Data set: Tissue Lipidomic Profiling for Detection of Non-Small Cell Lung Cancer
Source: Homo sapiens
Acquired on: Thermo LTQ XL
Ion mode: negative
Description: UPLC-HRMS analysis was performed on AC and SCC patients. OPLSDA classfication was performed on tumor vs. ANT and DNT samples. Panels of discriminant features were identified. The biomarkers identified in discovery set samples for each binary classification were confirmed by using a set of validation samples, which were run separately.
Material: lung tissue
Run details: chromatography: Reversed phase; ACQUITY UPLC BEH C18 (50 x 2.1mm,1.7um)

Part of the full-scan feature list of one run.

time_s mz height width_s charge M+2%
184 721.4886 8.5e4 23 - -
184 652.3968 8.4e4 12 - -
184 882.5098 8.3e4 18 - -
184 696.4258 8.0e4 10 - -
184 698.4428 7.3e4 7 - -
184 121.9980 6.3e4 21 - -
184 477.3237 6.1e4 8 - -
186 158.9740 6.1e5 23 - -
186 761.4959 6.0e5 12 - -
186 762.5049 5.7e5 12 - -
186 774.5268 5.2e5 13 1 -
186 136.9977 4.6e5 41 - -
186 115.9191 4.6e5 25 - -
186 854.5177 4.3e5 17 1 -
186 793.4840 4.0e5 10 - -
186 782.4944 3.6e5 13 1 -
186 696.4597 3.4e5 13 1 -
186 759.4802 3.3e5 15 - -
186 835.5117 3.0e5 12 - -
186 714.4701 2.9e5 13 1 -
186 132.0286 2.9e5 10 - -
186 844.5323 2.6e5 10 - -
186 169.0142 2.6e5 219 - -
186 575.4671 2.6e5 10 - -
186 593.4776 2.5e5 10 1 -
186 853.5211 2.5e5 10 - -
186 698.4752 2.5e5 13 1 -
186 801.4883 2.5e5 12 - -
186 136.0137 2.4e5 53 - -
186 325.1835 2.3e5 15 - -
186 500.2772 2.3e5 9 - -
186 886.5414 2.2e5 13 1 -
186 693.5442 2.2e5 13 1 -
186 852.5378 2.1e5 20 - -
186 383.3157 2.0e5 7 - -
186 242.1752 2.0e5 14 - -
186 236.1044 1.8e5 16 - -
186 709.5395 1.8e5 17 - -
186 850.5217 1.8e5 14 - -
186 207.9988 1.6e5 85 - -
186 577.4823 1.5e5 10 - -
186 856.5705 1.5e5 16 - -
186 916.5230 1.5e5 37 - -
186 212.0203 1.4e5 111 - -
186 562.3510 1.4e5 9 - -
186 885.5292 1.4e5 12 - -
186 768.5150 1.3e5 13 1 -
186 628.3975 1.3e5 8 - -
186 521.4198 1.3e5 6 - -
186 446.3300 1.3e5 20 - -
186 449.3628 1.2e5 12 - -
186 187.0963 1.2e5 145 - -
186 782.4599 1.2e5 10 - -
186 256.9543 1.2e5 18 - -
186 686.4388 1.2e5 12 - -
186 154.0607 1.2e5 16 - -
186 517.3886 1.2e5 8 - -
186 745.4846 1.1e5 17 - -
186 653.3001 1.0e5 14 - -
186 910.5812 1.0e5 23 - -
186 353.1997 9.9e4 16 - -
186 475.3780 9.8e4 7 - -
186 913.5072 9.8e4 13 - -
186 506.3602 9.4e4 10 - -
186 590.3815 9.1e4 10 - -
186 789.4701 8.5e4 8 - -
186 772.4758 8.3e4 17 - -
186 451.3779 8.2e4 10 - -
186 475.3415 8.0e4 18 - -
186 210.0045 7.5e4 77 - -
186 910.5402 7.4e4 13 - -
187 146.0443 2.3e5 13 - -
187 758.4964 2.0e5 10 - -
187 826.5221 1.9e5 17 - -
187 742.5013 1.6e5 8 - -
187 573.4508 1.6e5 13 - -
187 134.8931 1.3e5 51 - -
187 116.9269 1.3e5 21 - -
187 567.4614 1.0e5 7 - -
187 146.0232 9.5e4 133 - -
187 129.0541 9.3e4 23 - -
187 459.3259 9.2e4 27 - -
187 903.5391 9.0e4 16 - -
187 650.4389 8.8e4 9 - -
187 638.3807 8.5e4 8 - -
187 860.5264 6.8e4 34 - -
188 162.0182 2.6e5 225 - -
188 766.5005 1.9e5 12 1 -
188 868.5319 1.9e5 16 - -
188 624.4237 1.5e5 16 - -
188 751.4733 1.2e5 15 - -
188 814.5577 1.2e5 13 - -
188 173.0805 1.2e5 16 - -
188 441.3366 1.1e5 14 - -
188 225.0118 9.7e4 68 - -
188 825.4879 9.3e4 14 - -
188 237.0256 8.9e4 25 - -
188 873.5679 8.6e4 22 - -
189 151.0134 1.7e5 42 - -
189 724.4907 1.5e5 17 - -
189 903.6427 1.3e5 28 1 -
189 165.0179 1.3e5 16 - -
189 183.0299 1.1e5 28 - -
189 896.5659 1.1e5 21 - -
189 122.0344 1.0e5 37 - -
189 824.4704 1.0e5 17 - -
189 146.0344 9.2e4 50 - -
189 231.0864 9.1e4 10 - -
189 726.4739 8.7e4 30 - -
189 932.5203 7.3e4 15 - -
189 850.5602 6.2e4 17 - -
190 870.5482 2.4e5 17 1 -
190 757.4652 2.2e5 23 1 -
190 824.5066 1.5e5 18 - -
190 880.5799 1.4e5 28 - -
190 180.9720 9.6e4 32 - -
190 637.4072 9.0e4 13 - -
190 845.5371 8.5e4 13 - -
190 117.0176 8.3e4 22 - -
190 928.5526 8.1e4 28 - -
190 840.5756 8.0e4 9 - -
191 179.0085 1.2e5 44 - -
191 201.0042 1.1e5 99 - -
191 722.4753 9.1e4 15 - -
191 181.0495 7.5e4 8 - -
191 590.4452 7.1e4 15 - -
191 765.5227 7.1e4 13 - -
193 746.4967 6.3e5 15 1 -
193 536.3709 5.0e5 13 1 -
193 741.4689 4.3e5 12 1 27
193 164.9927 1.8e5 87 - -
193 211.0351 1.6e5 62 - -
193 135.9694 1.2e5 37 - -
193 171.0650 9.1e4 30 - -
193 563.3898 9.0e4 5 - -
193 773.4591 8.1e4 12 - -
193 281.2478 7.5e4 9 - -
193 158.0345 7.2e4 31 - -
193 922.5810 6.2e4 10 - -
193 667.0610 4.8e4 9 - -
194 135.0298 3.8e5 36 - -
194 583.3759 1.5e5 10 - -
195 866.5540 1.9e5 27 1 -
195 152.0087 1.1e5 27 - -
195 206.0196 7.7e4 29 - -
195 159.9742 6.9e4 16 - -
195 187.0248 6.8e4 21 - -
195 168.0037 6.6e4 33 - -
195 201.1120 4.9e4 26 - -
196 593.4047 1.7e5 13 1 -
196 491.3400 1.5e5 7 - -
196 452.3736 1.2e5 8 - -
196 221.0236 8.6e4 99 - -
196 666.0584 8.3e4 63 - -
196 171.0186 6.7e4 28 - -
196 894.5844 6.5e4 31 - -
196 147.0015 5.5e4 33 - -
196 231.0865 4.9e4 8 - -
196 888.6482 4.2e4 12 - -
196 897.5122 4.0e4 6 - -
197 116.0238 1.3e5 136 - -
197 145.0491 7.6e4 29 - -
197 141.0191 6.1e4 61 - -
197 725.4745 5.6e4 8 - -
197 157.0497 5.3e4 70 - -
197 147.0286 5.2e4 9 - -
197 473.2815 4.3e4 10 - -
197 123.0184 4.2e4 10 - -
198 655.4575 2.8e5 8 1 -
198 885.6331 1.5e5 14 1 -
198 123.9004 7.5e4 85 - -
198 127.0133 6.1e4 14 - -
198 194.0194 5.2e4 62 - -
199 918.5751 1.2e5 13 - -
199 901.5640 1.1e5 8 - -
199 136.8615 7.9e4 16 - -
199 848.5074 5.8e4 21 - -
199 103.0384 4.4e4 92 - -
199 921.5880 4.1e4 9 - -
199 109.9980 3.9e4 12 - -
201 893.5378 3.6e5 20 1 -
201 904.5902 1.1e5 26 - -
201 887.6473 7.9e4 19 - -
201 796.5489 6.5e4 36 - -
201 115.0021 4.7e4 22 - -
201 221.0305 2.8e4 9 - -
202 479.3554 7.2e4 13 - -
202 776.5364 4.7e4 17 - -
202 133.0392 4.4e4 31 - -
202 819.4868 4.4e4 10 - -
202 184.0252 4.0e4 10 - -
203 698.9094 8.2e4 80 - -
203 532.9242 4.1e4 19 - -
204 432.3599 6.2e5 14 1 -
204 884.5649 4.0e5 22 1 -
204 248.9596 1.2e5 15 - -
204 461.3626 1.2e5 8 1 -
204 691.5017 1.1e5 8 - -
204 517.2649 7.5e4 12 - -
204 135.0014 5.0e4 8 - -
204 835.4799 4.9e4 10 - -
204 407.1678 4.4e4 37 - -
204 148.0501 4.2e4 23 - -
204 199.0963 3.1e4 14 - -
205 877.5420 1.3e5 35 - -
205 928.5914 4.8e4 21 - -
205 546.3525 4.7e4 9 - -
205 109.0027 4.2e4 68 - -
205 197.0092 3.2e4 44 - -
206 875.5260 1.9e5 23 1 -
206 566.4028 8.1e4 7 1 -
206 889.5063 7.4e4 29 - -
206 905.5931 6.8e4 15 - -
206 623.4149 5.9e4 8 - -
206 892.5704 4.1e4 8 - -
208 133.0126 2.7e5 19 - -
208 802.5230 2.2e5 17 - -
208 498.4154 1.2e5 7 - -
208 500.3771 6.3e4 9 - -
208 152.0338 5.0e4 56 - -
208 127.9722 3.5e4 7 - -
208 219.0149 3.3e4 12 - -
209 899.5276 4.7e5 15 1 -
209 155.0346 4.5e4 6 - -
209 493.3657 4.4e4 6 - -
209 139.9974 4.0e4 8 - -
209 218.0096 3.8e4 30 - -
210 800.5067 2.5e5 15 1 -
210 760.4907 2.1e5 10 - -
210 912.5961 6.4e4 51 - -
210 895.5463 6.4e4 22 - -
210 175.0247 4.5e4 30 - -
210 910.5411 4.4e4 20 - -
210 184.0139 4.1e4 17 - -
210 269.2116 3.7e4 21 - -
210 170.8318 3.3e4 15 - -
210 908.5643 3.1e4 8 - -
211 694.4658 6.3e5 12 1 13
211 901.5414 5.8e5 12 1 17
211 916.5230 9.8e4 14 - -
211 711.5045 5.9e4 17 - -
211 169.0502 4.9e4 22 - -
211 499.4192 3.7e4 7 - -
211 822.4910 3.6e4 12 - -
211 116.9192 3.4e4 9 - -
211 127.0385 2.7e4 10 - -
211 596.4966 2.6e4 12 - -
211 887.5456 2.5e4 8 - -
212 824.5062 2.0e5 12 1 -
212 717.5182 2.0e5 13 1 -
212 848.5634 7.6e4 15 1 -
212 177.8586 6.6e4 49 - -
212 851.5250 5.8e4 27 - -
212 299.9183 5.0e4 37 - -
212 926.5763 4.7e4 12 - -
212 711.5545 4.4e4 16 - -
212 209.8486 4.4e4 20 - -
212 898.5829 4.2e4 21 - -
212 874.5804 3.9e4 33 - -
212 714.4714 3.8e4 9 - -
212 709.4849 3.6e4 12 - -
212 134.0456 3.0e4 9 - -
213 730.5015 2.7e5 21 1 -
213 610.4443 2.3e5 13 1 -
213 826.5218 1.7e5 28 1 -
213 636.4602 1.7e5 14 1 -
213 608.3921 1.0e5 15 - -
213 769.5211 4.2e4 9 - -
213 126.0181 3.9e4 34 - -
213 125.0228 3.7e4 15 - -
213 210.8475 3.4e4 33 - -
215 720.4818 1.4e5 13 1 -
215 139.0054 1.3e5 23 - -
215 879.5017 6.7e4 20 - -
215 439.3785 6.4e4 9 - -
215 685.4868 4.2e4 8 - -
215 737.5203 4.1e4 17 - -
215 176.8574 3.8e4 16 - -
215 158.9772 2.8e4 10 - -
216 158.0808 5.4e4 98 - -
216 920.5506 5.1e4 19 - -
216 878.5445 4.6e4 6 - -
216 179.0196 2.6e4 7 - -
217 897.5117 1.1e5 8 1 -
217 595.3967 4.2e4 9 - -
217 715.5092 4.1e4 16 - -
217 609.3953 3.8e4 14 - -
218 520.3758 1.8e5 13 1 -
218 803.5263 6.2e4 21 - -
218 667.0605 2.9e4 8 - -
219 546.3917 1.5e5 12 1 -
219 828.5735 1.5e5 19 1 -
219 712.4892 8.0e4 12 - -
219 121.0391 6.5e4 89 - -
219 846.5475 4.7e4 17 - -
219 149.0229 4.5e4 79 - -
219 162.0294 3.7e4 9 - -
219 803.5620 3.6e4 34 - -
220 852.5745 1.3e5 15 1 -
220 637.4313 8.2e4 8 1 -
220 758.4964 5.5e4 13 - -
220 186.1122 4.0e4 17 - -
220 831.5578 4.0e4 9 - -
220 934.5356 3.9e4 14 - -
222 145.9981 5.2e5 21 - -
222 888.5940 1.9e5 56 1 -
222 717.4691 1.2e5 15 1 -
222 742.5012 7.9e4 46 - -
223 855.5931 7.3e4 28 - -
223 1124.6768 3.9e4 6 - -
223 556.4571 3.4e4 8 - -
223 313.2377 3.4e4 14 - -
223 915.6146 3.1e4 7 - -
224 836.5648 6.4e5 22 1 17
224 820.5686 4.9e5 17 1 15
224 828.5377 1.2e5 37 - -
224 714.5056 8.5e4 20 - -
224 625.4822 8.4e4 9 1 -
224 753.5185 8.0e4 10 - -
224 693.4937 7.5e4 15 - -
224 271.2272 6.4e4 34 - -
224 691.5294 5.4e4 66 - -
224 506.3342 3.9e4 13 - -
224 179.0447 3.5e4 6 - -
224 160.0501 3.5e4 21 - -
224 878.5461 2.8e4 10 - -
225 355.3210 3.5e5 10 1 -
225 695.5086 6.4e4 16 - -
225 779.5532 5.7e4 8 - -
225 905.5914 5.7e4 29 1 -
225 522.3913 5.1e4 7 - -
225 757.4646 4.7e4 13 - -
225 609.4874 3.6e4 8 - -
225 123.0184 2.7e4 17 - -
226 753.4549 1.9e5 9 1 -
226 923.5033 6.2e4 12 - -
226 929.5164 4.5e4 8 - -
226 338.1966 3.3e4 20 - -
226 1123.6734 3.2e4 10 - -
226 118.0394 3.1e4 7 - -
227 868.5212 4.5e5 13 - -
227 854.4940 9.9e4 8 - -
227 861.4879 7.2e4 9 - -
227 604.4606 5.9e4 19 - -
227 155.0346 3.6e4 7 - -
227 145.0141 3.3e4 14 - -
227 311.2010 3.1e4 7 - -
227 140.0238 2.7e4 8 - -
227 949.5284 2.6e4 8 - -
229 223.0098 6.0e4 67 - -
229 803.1949 6.0e4 9 1 56
229 830.5540 6.0e4 40 - -
229 223.0272 5.3e4 5 - -
229 780.5554 4.4e4 7 - -
229 460.3295 4.0e4 18 - -
229 127.0384 3.0e4 12 - -
230 430.3440 2.1e5 9 - -
230 740.5175 1.7e5 30 1 -
230 809.5510 1.3e5 60 - -
230 224.8024 6.0e4 87 - -
230 165.0395 5.1e4 7 - -
230 1149.6876 4.2e4 15 1 -
230 226.8001 3.8e4 12 - -
231 239.0586 6.8e4 7 - -
231 425.3053 5.6e4 8 - -
231 113.0228 5.1e4 69 - -
231 892.5683 4.3e4 14 - -
231 848.5055 4.2e4 15 - -
231 223.1328 3.7e4 15 - -
231 710.4837 3.5e4 7 - -
231 311.2221 2.9e4 14 - -
232 752.4864 3.6e5 12 - -
232 864.5865 3.2e5 20 - -
232 725.4750 9.1e4 12 1 -
232 748.5112 8.4e4 8 - -
232 162.9811 5.6e4 81 - -
232 297.2427 4.6e4 54 - -
233 890.6038 4.7e4 25 - -
233 621.4358 4.6e4 8 - -
233 151.0385 4.5e4 9 - -
233 176.8575 4.2e4 36 - -
233 127.0133 3.5e4 12 - -
233 179.0700 3.3e4 26 - -
233 835.5129 2.7e4 7 - -
234 735.5035 1.6e5 25 - -
234 705.5177 8.4e4 11 1 -
234 919.5497 7.8e4 13 - -
234 944.3823 3.3e4 8 - -
236 837.4880 1.1e5 20 1 -
236 869.4262 1.0e5 16 1 -
236 769.4279 9.1e4 18 - -
236 914.6116 4.8e4 40 - -
236 696.4599 4.4e4 11 - -
236 175.0246 4.4e4 14 - -
236 532.9240 4.3e4 66 - -
236 814.5590 3.8e4 8 - -
236 738.5873 3.4e4 13 - -
236 295.2269 2.9e4 21 - -
236 893.4256 2.8e4 8 - -
236 179.0197 2.8e4 14 - -
